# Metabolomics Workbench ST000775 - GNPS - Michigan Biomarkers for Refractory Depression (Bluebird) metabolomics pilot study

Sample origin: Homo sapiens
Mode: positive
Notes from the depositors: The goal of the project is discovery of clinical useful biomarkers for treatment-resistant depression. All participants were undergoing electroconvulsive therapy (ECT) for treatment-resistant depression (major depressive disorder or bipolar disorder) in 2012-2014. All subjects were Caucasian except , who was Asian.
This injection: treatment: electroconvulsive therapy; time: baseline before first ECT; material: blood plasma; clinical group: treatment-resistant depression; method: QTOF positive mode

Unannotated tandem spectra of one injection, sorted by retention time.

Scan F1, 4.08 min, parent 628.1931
mz 207.032 intensity 7
mz 223.063 intensity 24
mz 266.999 intensity 20
mz 281.051 intensity 17
mz 297.081 intensity 7
mz 341.018 intensity 15
mz 355.069 intensity 95
mz 371.101 intensity 100
mz 415.255 intensity 3
mz 429.088 intensity 17
mz 445.122 intensity 32
mz 593.146 intensity 4
mz 611.169 intensity 3
mz 628.193 intensity 62

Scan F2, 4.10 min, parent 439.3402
mz 59.064 intensity 24
mz 89.062 intensity 14
mz 149.125 intensity 18
mz 214.953 intensity 49
mz 239.148 intensity 53
mz 240.154 intensity 37
mz 315.297 intensity 26
mz 378.986 intensity 16
mz 379.321 intensity 13
mz 421.339 intensity 20
mz 421.393 intensity 27
mz 422.347 intensity 29
mz 422.381 intensity 37
mz 439.338 intensity 100

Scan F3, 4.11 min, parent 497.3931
mz 59.062 intensity 100
mz 59.071 intensity 15
mz 59.088 intensity 8
mz 89.063 intensity 10
mz 133.095 intensity 6
mz 185.077 intensity 30
mz 195.031 intensity 11
mz 283.175 intensity 32
mz 283.186 intensity 13
mz 284.201 intensity 18
mz 456.367 intensity 11
mz 480.397 intensity 29
mz 480.417 intensity 6
mz 495.847 intensity 12

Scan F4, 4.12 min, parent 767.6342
mz 59.052 intensity 2
mz 117.091 intensity 7
mz 175.133 intensity 12
mz 233.176 intensity 7
mz 253.090 intensity 2
mz 291.219 intensity 5
mz 349.260 intensity 2
mz 465.346 intensity 1
mz 483.352 intensity 100
mz 750.378 intensity 2
mz 750.607 intensity 38
mz 767.636 intensity 55

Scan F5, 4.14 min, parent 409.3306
mz 57.073 intensity 3
mz 71.086 intensity 4
mz 72.090 intensity 2
mz 113.133 intensity 4
mz 149.023 intensity 100
mz 150.026 intensity 48
mz 167.034 intensity 15
mz 168.040 intensity 8
mz 279.163 intensity 5
mz 280.159 intensity 7
mz 391.267 intensity 2
mz 392.287 intensity 63
mz 392.336 intensity 2
mz 409.328 intensity 61

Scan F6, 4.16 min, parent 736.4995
mz 59.063 intensity 4
mz 100.109 intensity 8
mz 184.069 intensity 6
mz 184.081 intensity 6
mz 701.455 intensity 3
mz 736.506 intensity 100

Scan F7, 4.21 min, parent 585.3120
mz 116.968 intensity 11
mz 134.978 intensity 2
mz 195.036 intensity 100
mz 585.307 intensity 18

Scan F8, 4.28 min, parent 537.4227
mz 59.063 intensity 31
mz 195.033 intensity 32
mz 238.999 intensity 4
mz 281.048 intensity 9
mz 282.049 intensity 11
mz 326.960 intensity 4
mz 343.261 intensity 4
mz 371.050 intensity 5
mz 417.152 intensity 5
mz 417.177 intensity 8
mz 477.341 intensity 7
mz 479.226 intensity 3
mz 519.354 intensity 3
mz 537.426 intensity 100

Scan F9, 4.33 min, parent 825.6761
mz 117.091 intensity 4
mz 175.132 intensity 10
mz 233.173 intensity 8
mz 251.185 intensity 1
mz 291.216 intensity 5
mz 349.256 intensity 3
mz 407.300 intensity 2
mz 541.392 intensity 100
mz 808.649 intensity 35
mz 825.671 intensity 69

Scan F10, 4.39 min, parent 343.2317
mz 105.029 intensity 14
mz 163.080 intensity 16
mz 179.005 intensity 10
mz 195.032 intensity 6
mz 222.995 intensity 6
mz 227.176 intensity 8
mz 239.002 intensity 100
mz 240.220 intensity 10
mz 240.236 intensity 18
mz 282.960 intensity 9
mz 284.295 intensity 6
mz 302.086 intensity 6
mz 326.343 intensity 54
mz 343.234 intensity 20

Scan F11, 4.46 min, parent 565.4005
mz 116.967 intensity 3
mz 195.036 intensity 27
mz 252.957 intensity 1
mz 268.953 intensity 2
mz 283.207 intensity 1
mz 294.999 intensity 2
mz 311.001 intensity 5
mz 329.009 intensity 13
mz 353.047 intensity 3
mz 361.254 intensity 2
mz 371.055 intensity 100
mz 427.306 intensity 3
mz 505.248 intensity 1
mz 565.403 intensity 21

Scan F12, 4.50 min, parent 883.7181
mz 59.052 intensity 1
mz 117.091 intensity 4
mz 175.132 intensity 8
mz 233.175 intensity 6
mz 291.215 intensity 4
mz 349.258 intensity 3
mz 407.301 intensity 2
mz 599.434 intensity 100
mz 866.690 intensity 34
mz 883.717 intensity 79

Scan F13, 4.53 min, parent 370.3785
mz 59.063 intensity 100
mz 71.083 intensity 11
mz 100.111 intensity 9
mz 116.970 intensity 6
mz 195.034 intensity 8
mz 206.009 intensity 8
mz 227.134 intensity 10
mz 232.981 intensity 7
mz 293.192 intensity 6
mz 296.311 intensity 19
mz 312.327 intensity 18
mz 335.298 intensity 35
mz 353.264 intensity 9
mz 353.346 intensity 43

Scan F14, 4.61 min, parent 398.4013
mz 59.063 intensity 37
mz 60.065 intensity 12
mz 86.062 intensity 3
mz 97.099 intensity 7
mz 123.117 intensity 5
mz 149.020 intensity 3
mz 151.033 intensity 3
mz 321.326 intensity 16
mz 322.333 intensity 2
mz 338.343 intensity 100
mz 338.964 intensity 5
mz 339.341 intensity 60
mz 381.232 intensity 4
mz 381.342 intensity 4

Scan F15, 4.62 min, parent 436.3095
mz 98.974 intensity 2
mz 127.150 intensity 2
mz 149.025 intensity 7
mz 154.056 intensity 1
mz 366.281 intensity 1
mz 374.269 intensity 9
mz 376.287 intensity 58
mz 392.288 intensity 2
mz 394.297 intensity 11
mz 401.233 intensity 2
mz 419.164 intensity 1
mz 419.315 intensity 11
mz 419.361 intensity 1
mz 436.308 intensity 100

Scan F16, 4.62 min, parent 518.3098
mz 100.113 intensity 32
mz 180.978 intensity 66
mz 313.274 intensity 5
mz 360.325 intensity 100

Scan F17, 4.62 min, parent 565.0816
mz 116.970 intensity 3
mz 159.015 intensity 1
mz 195.036 intensity 29
mz 252.963 intensity 1
mz 268.951 intensity 5
mz 310.997 intensity 6
mz 329.011 intensity 16
mz 353.042 intensity 2
mz 371.055 intensity 100
mz 565.073 intensity 6

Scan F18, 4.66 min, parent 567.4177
mz 133.104 intensity 10
mz 171.116 intensity 11
mz 195.033 intensity 7
mz 209.135 intensity 8
mz 211.152 intensity 11
mz 223.152 intensity 6
mz 283.208 intensity 6
mz 373.068 intensity 11
mz 415.306 intensity 7
mz 442.319 intensity 7
mz 509.285 intensity 7
mz 549.401 intensity 20
mz 549.414 intensity 6
mz 567.415 intensity 100

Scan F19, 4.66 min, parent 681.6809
mz 344.348 intensity 42
mz 361.320 intensity 2
mz 440.197 intensity 2
mz 495.265 intensity 8
mz 496.275 intensity 20
mz 551.336 intensity 2
mz 552.327 intensity 17
mz 552.350 intensity 4
mz 607.400 intensity 7
mz 608.397 intensity 30
mz 621.415 intensity 3
mz 621.427 intensity 6
mz 664.449 intensity 100
mz 681.691 intensity 13

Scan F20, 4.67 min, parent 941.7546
mz 59.052 intensity 1
mz 117.092 intensity 4
mz 175.132 intensity 8
mz 233.176 intensity 7
mz 291.214 intensity 4
mz 349.251 intensity 1
mz 407.296 intensity 3
mz 465.360 intensity 2
mz 657.477 intensity 100
mz 924.725 intensity 29
mz 924.791 intensity 2
mz 938.750 intensity 1
mz 941.762 intensity 98

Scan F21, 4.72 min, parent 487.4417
mz 59.063 intensity 52
mz 147.115 intensity 20
mz 195.038 intensity 12
mz 232.986 intensity 23
mz 270.230 intensity 22
mz 270.246 intensity 83
mz 288.252 intensity 14
mz 361.087 intensity 17
mz 427.006 intensity 26
mz 427.274 intensity 14
mz 452.402 intensity 14
mz 470.390 intensity 26
mz 470.416 intensity 90
mz 487.442 intensity 100

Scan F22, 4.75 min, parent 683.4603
mz 59.063 intensity 6
mz 195.038 intensity 6
mz 455.130 intensity 6
mz 500.442 intensity 55
mz 510.174 intensity 10
mz 510.198 intensity 7
mz 511.190 intensity 16
mz 566.254 intensity 10
mz 567.252 intensity 15
mz 621.304 intensity 7
mz 622.310 intensity 39
mz 623.313 intensity 100
mz 624.433 intensity 98
mz 666.482 intensity 6

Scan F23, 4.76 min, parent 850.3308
mz 184.063 intensity 9
mz 230.177 intensity 8
mz 230.251 intensity 7
mz 417.158 intensity 100
mz 434.194 intensity 9
mz 573.481 intensity 88
mz 621.314 intensity 15
mz 643.307 intensity 8
mz 746.289 intensity 12
mz 787.467 intensity 7
mz 790.521 intensity 9
mz 832.591 intensity 8
mz 833.464 intensity 12
mz 833.531 intensity 7

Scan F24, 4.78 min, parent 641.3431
mz 336.178 intensity 2
mz 337.184 intensity 2
mz 455.126 intensity 3
mz 456.131 intensity 3
mz 509.182 intensity 2
mz 510.188 intensity 3
mz 511.190 intensity 12
mz 512.193 intensity 17
mz 567.250 intensity 5
mz 568.254 intensity 16
mz 621.305 intensity 2
mz 623.312 intensity 5
mz 624.317 intensity 100
mz 641.343 intensity 16

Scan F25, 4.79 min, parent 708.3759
mz 88.076 intensity 10
mz 509.179 intensity 2
mz 565.235 intensity 2
mz 621.306 intensity 14
mz 706.143 intensity 1
mz 708.375 intensity 100

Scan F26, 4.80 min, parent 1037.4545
mz 271.209 intensity 3
mz 399.250 intensity 3
mz 417.161 intensity 19
mz 417.192 intensity 5
mz 509.183 intensity 14
mz 509.230 intensity 3
mz 565.246 intensity 18
mz 611.617 intensity 3
mz 621.305 intensity 100
mz 622.297 intensity 4
mz 639.353 intensity 4
mz 993.293 intensity 3
mz 1020.643 intensity 3
mz 1037.461 intensity 30

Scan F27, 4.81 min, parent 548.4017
mz 198.054 intensity 1
mz 376.390 intensity 23
mz 376.412 intensity 1
mz 394.387 intensity 5
mz 394.413 intensity 7
mz 474.348 intensity 1
mz 530.390 intensity 13
mz 530.428 intensity 2
mz 548.406 intensity 100

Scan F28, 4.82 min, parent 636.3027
mz 198.132 intensity 20
mz 223.054 intensity 31
mz 224.055 intensity 33
mz 279.114 intensity 38
mz 398.051 intensity 45
mz 453.120 intensity 35
mz 454.130 intensity 56
mz 509.177 intensity 47
mz 509.202 intensity 26
mz 510.184 intensity 100
mz 619.385 intensity 21
mz 621.287 intensity 36
mz 622.295 intensity 20
mz 622.317 intensity 56

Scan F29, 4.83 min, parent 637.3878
mz 223.058 intensity 3
mz 271.207 intensity 6
mz 279.109 intensity 4
mz 335.179 intensity 7
mz 338.163 intensity 2
mz 453.112 intensity 7
mz 509.183 intensity 22
mz 509.203 intensity 8
mz 525.160 intensity 2
mz 565.207 intensity 2
mz 565.244 intensity 22
mz 581.232 intensity 9
mz 621.306 intensity 100
mz 622.320 intensity 3

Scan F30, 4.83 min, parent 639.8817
mz 223.052 intensity 8
mz 279.114 intensity 7
mz 280.118 intensity 6
mz 335.177 intensity 6
mz 336.180 intensity 8
mz 453.122 intensity 7
mz 454.124 intensity 13
mz 509.184 intensity 15
mz 510.187 intensity 46
mz 511.190 intensity 21
mz 566.250 intensity 33
mz 567.252 intensity 19
mz 622.311 intensity 100
mz 623.315 intensity 88

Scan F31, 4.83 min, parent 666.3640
mz 223.055 intensity 1
mz 271.207 intensity 2
mz 279.112 intensity 2
mz 335.173 intensity 2
mz 433.149 intensity 2
mz 453.121 intensity 3
mz 509.182 intensity 11
mz 510.193 intensity 2
mz 565.232 intensity 5
mz 565.256 intensity 4
mz 621.305 intensity 89
mz 622.319 intensity 1
mz 664.222 intensity 1
mz 666.363 intensity 100

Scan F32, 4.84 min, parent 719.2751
mz 184.073 intensity 55
mz 325.082 intensity 1
mz 367.095 intensity 1
mz 385.113 intensity 1
mz 451.142 intensity 1
mz 463.326 intensity 1
mz 659.247 intensity 3
mz 659.296 intensity 1
mz 677.278 intensity 2
mz 701.558 intensity 5
mz 701.588 intensity 1
mz 717.257 intensity 1
mz 719.275 intensity 100

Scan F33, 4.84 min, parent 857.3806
mz 116.966 intensity 3
mz 195.036 intensity 21
mz 237.083 intensity 100
mz 719.273 intensity 2
mz 857.381 intensity 46

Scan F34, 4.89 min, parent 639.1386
mz 223.052 intensity 6
mz 272.209 intensity 5
mz 279.115 intensity 7
mz 280.118 intensity 5
mz 335.177 intensity 7
mz 336.181 intensity 8
mz 453.122 intensity 8
mz 454.126 intensity 11
mz 509.184 intensity 21
mz 510.187 intensity 34
mz 565.247 intensity 10
mz 566.249 intensity 36
mz 621.309 intensity 15
mz 622.310 intensity 100

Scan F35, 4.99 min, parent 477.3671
mz 59.063 intensity 69
mz 223.049 intensity 2
mz 271.205 intensity 1
mz 305.037 intensity 3
mz 314.991 intensity 3
mz 335.173 intensity 8
mz 361.093 intensity 8
mz 365.183 intensity 2
mz 416.985 intensity 2
mz 417.156 intensity 14
mz 417.188 intensity 2
mz 460.272 intensity 4
mz 460.301 intensity 2
mz 477.368 intensity 100

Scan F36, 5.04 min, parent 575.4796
mz 292.202 intensity 4
mz 540.449 intensity 3
mz 558.463 intensity 100

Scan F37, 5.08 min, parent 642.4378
mz 105.071 intensity 19
mz 195.034 intensity 5
mz 371.052 intensity 5
mz 385.296 intensity 4
mz 505.346 intensity 8
mz 513.201 intensity 5
mz 519.345 intensity 4
mz 601.423 intensity 5
mz 601.463 intensity 6
mz 607.549 intensity 4
mz 607.576 intensity 7
mz 625.323 intensity 19
mz 625.404 intensity 100
mz 642.433 intensity 60

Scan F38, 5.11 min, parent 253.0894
mz 59.063 intensity 40
mz 88.937 intensity 2
mz 114.951 intensity 2
mz 116.968 intensity 65
mz 134.978 intensity 6
mz 152.989 intensity 3
mz 195.036 intensity 100
mz 253.089 intensity 11

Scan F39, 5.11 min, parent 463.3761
mz 73.049 intensity 3
mz 177.092 intensity 29
mz 185.123 intensity 10
mz 195.030 intensity 26
mz 341.021 intensity 21
mz 403.355 intensity 7
mz 403.376 intensity 15
mz 428.351 intensity 23
mz 430.085 intensity 8
mz 445.376 intensity 63
mz 445.390 intensity 30
mz 446.132 intensity 71
mz 463.370 intensity 100

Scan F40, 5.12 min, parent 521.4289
mz 59.063 intensity 100
mz 179.069 intensity 38
mz 195.036 intensity 64
mz 427.348 intensity 29
mz 503.402 intensity 63
mz 504.294 intensity 94
mz 504.404 intensity 47
mz 504.438 intensity 31

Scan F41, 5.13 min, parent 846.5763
mz 184.074 intensity 13
mz 195.029 intensity 14
mz 371.046 intensity 10
mz 389.078 intensity 14
mz 458.400 intensity 6
mz 638.445 intensity 20
mz 697.513 intensity 21
mz 697.550 intensity 27
mz 698.539 intensity 13
mz 786.403 intensity 6
mz 786.450 intensity 8
mz 788.504 intensity 8
mz 811.472 intensity 15
mz 846.568 intensity 100

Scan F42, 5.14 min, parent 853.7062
mz 117.092 intensity 4
mz 175.134 intensity 8
mz 233.173 intensity 5
mz 291.215 intensity 5
mz 541.394 intensity 100
mz 576.486 intensity 4
mz 638.451 intensity 6
mz 697.500 intensity 5
mz 697.536 intensity 14
mz 713.474 intensity 4
mz 836.528 intensity 6
mz 836.586 intensity 6
mz 836.683 intensity 43
mz 853.703 intensity 61

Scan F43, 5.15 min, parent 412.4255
mz 59.063 intensity 41
mz 59.070 intensity 14
mz 100.108 intensity 8
mz 100.119 intensity 15
mz 148.887 intensity 14
mz 217.019 intensity 100
mz 218.020 intensity 59
mz 218.041 intensity 11
mz 232.983 intensity 73
mz 250.998 intensity 18
mz 293.004 intensity 79
mz 311.019 intensity 13
mz 352.026 intensity 16
mz 352.046 intensity 7

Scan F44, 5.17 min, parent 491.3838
mz 59.063 intensity 100
mz 100.112 intensity 8
mz 126.111 intensity 2
mz 195.042 intensity 6
mz 403.189 intensity 6
mz 491.377 intensity 58

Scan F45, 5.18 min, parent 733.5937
mz 184.073 intensity 34
mz 657.530 intensity 1
mz 675.541 intensity 100
mz 733.589 intensity 12

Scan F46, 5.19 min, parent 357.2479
mz 118.918 intensity 5
mz 118.928 intensity 8
mz 136.934 intensity 4
mz 162.946 intensity 28
mz 213.164 intensity 6
mz 222.018 intensity 3
mz 222.029 intensity 5
mz 236.235 intensity 29
mz 264.269 intensity 5
mz 340.358 intensity 16
mz 348.242 intensity 29
mz 348.258 intensity 6
mz 357.253 intensity 100

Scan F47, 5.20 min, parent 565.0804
mz 116.969 intensity 3
mz 195.038 intensity 27
mz 252.956 intensity 1
mz 268.950 intensity 4
mz 310.995 intensity 4
mz 313.016 intensity 1
mz 329.009 intensity 14
mz 353.041 intensity 2
mz 369.862 intensity 1
mz 371.054 intensity 100
mz 565.085 intensity 7

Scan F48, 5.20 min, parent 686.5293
mz 86.097 intensity 3
mz 125.003 intensity 2
mz 184.075 intensity 40
mz 474.474 intensity 2
mz 492.462 intensity 2
mz 514.450 intensity 17
mz 514.475 intensity 7
mz 638.440 intensity 11
mz 638.465 intensity 26
mz 645.273 intensity 2
mz 645.306 intensity 6
mz 675.540 intensity 100
mz 676.549 intensity 4
mz 686.527 intensity 23

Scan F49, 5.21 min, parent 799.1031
mz 184.076 intensity 3
mz 217.018 intensity 73
mz 393.033 intensity 2
mz 411.045 intensity 100
mz 587.044 intensity 11
mz 587.076 intensity 3
mz 605.075 intensity 40
mz 624.422 intensity 2
mz 780.531 intensity 3
mz 780.577 intensity 2
mz 781.099 intensity 8
mz 781.534 intensity 2
mz 781.559 intensity 2
mz 799.115 intensity 16

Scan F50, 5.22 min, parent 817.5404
mz 163.114 intensity 10
mz 219.175 intensity 14
mz 470.225 intensity 9
mz 503.306 intensity 7
mz 576.267 intensity 19
mz 632.330 intensity 35
mz 688.393 intensity 65
mz 697.516 intensity 7
mz 713.486 intensity 8
mz 744.463 intensity 18
mz 757.550 intensity 7
mz 759.557 intensity 7
mz 800.473 intensity 7
mz 817.551 intensity 100

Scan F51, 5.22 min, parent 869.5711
mz 184.074 intensity 17
mz 675.542 intensity 100
mz 869.569 intensity 16

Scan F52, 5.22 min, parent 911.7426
mz 117.090 intensity 4
mz 175.132 intensity 9
mz 233.173 intensity 6
mz 291.217 intensity 4
mz 349.262 intensity 4
mz 523.372 intensity 2
mz 599.433 intensity 100
mz 675.525 intensity 2
mz 675.562 intensity 2
mz 697.531 intensity 2
mz 717.547 intensity 2
mz 880.670 intensity 2
mz 894.722 intensity 34
mz 911.745 intensity 84

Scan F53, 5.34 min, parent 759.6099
mz 184.074 intensity 33
mz 683.545 intensity 1
mz 701.556 intensity 100
mz 759.605 intensity 15

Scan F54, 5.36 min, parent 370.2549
mz 69.080 intensity 2
mz 118.925 intensity 4
mz 136.932 intensity 6
mz 162.948 intensity 32
mz 180.962 intensity 4
mz 222.020 intensity 10
mz 239.142 intensity 1
mz 240.018 intensity 1
mz 262.253 intensity 18
mz 335.287 intensity 2
mz 353.340 intensity 20
mz 361.252 intensity 30
mz 361.280 intensity 5
mz 370.257 intensity 100

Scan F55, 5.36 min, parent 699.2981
mz 184.072 intensity 100
mz 195.036 intensity 90

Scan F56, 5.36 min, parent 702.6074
mz 86.098 intensity 2
mz 125.001 intensity 5
mz 184.074 intensity 100
mz 185.077 intensity 32
mz 684.551 intensity 7
mz 700.309 intensity 5

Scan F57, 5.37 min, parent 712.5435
mz 124.999 intensity 2
mz 184.074 intensity 52
mz 185.075 intensity 3
mz 500.486 intensity 4
mz 540.471 intensity 32
mz 653.475 intensity 2
mz 664.464 intensity 42
mz 665.504 intensity 3
mz 695.518 intensity 2
mz 701.560 intensity 100
mz 702.298 intensity 4
mz 702.547 intensity 3
mz 702.583 intensity 3
mz 712.540 intensity 46

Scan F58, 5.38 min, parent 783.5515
mz 184.073 intensity 8
mz 184.088 intensity 2
mz 185.071 intensity 2
mz 487.301 intensity 2
mz 540.476 intensity 9
mz 565.338 intensity 4
mz 664.451 intensity 22
mz 723.538 intensity 74
mz 724.481 intensity 4
mz 725.556 intensity 3
mz 725.591 intensity 3
mz 731.521 intensity 10
mz 765.584 intensity 4
mz 783.558 intensity 100

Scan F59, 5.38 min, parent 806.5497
mz 184.074 intensity 22
mz 550.348 intensity 3
mz 606.407 intensity 2
mz 650.437 intensity 2
mz 661.468 intensity 38
mz 690.467 intensity 2
mz 693.461 intensity 3
mz 706.467 intensity 3
mz 724.534 intensity 4
mz 724.563 intensity 3
mz 748.541 intensity 10
mz 760.525 intensity 1
mz 760.557 intensity 2
mz 806.554 intensity 100

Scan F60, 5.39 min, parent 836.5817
mz 184.073 intensity 9
mz 576.513 intensity 3
mz 776.054 intensity 3
mz 776.439 intensity 1
mz 776.477 intensity 13
mz 776.532 intensity 4
mz 778.536 intensity 100
mz 784.508 intensity 1
mz 828.096 intensity 2
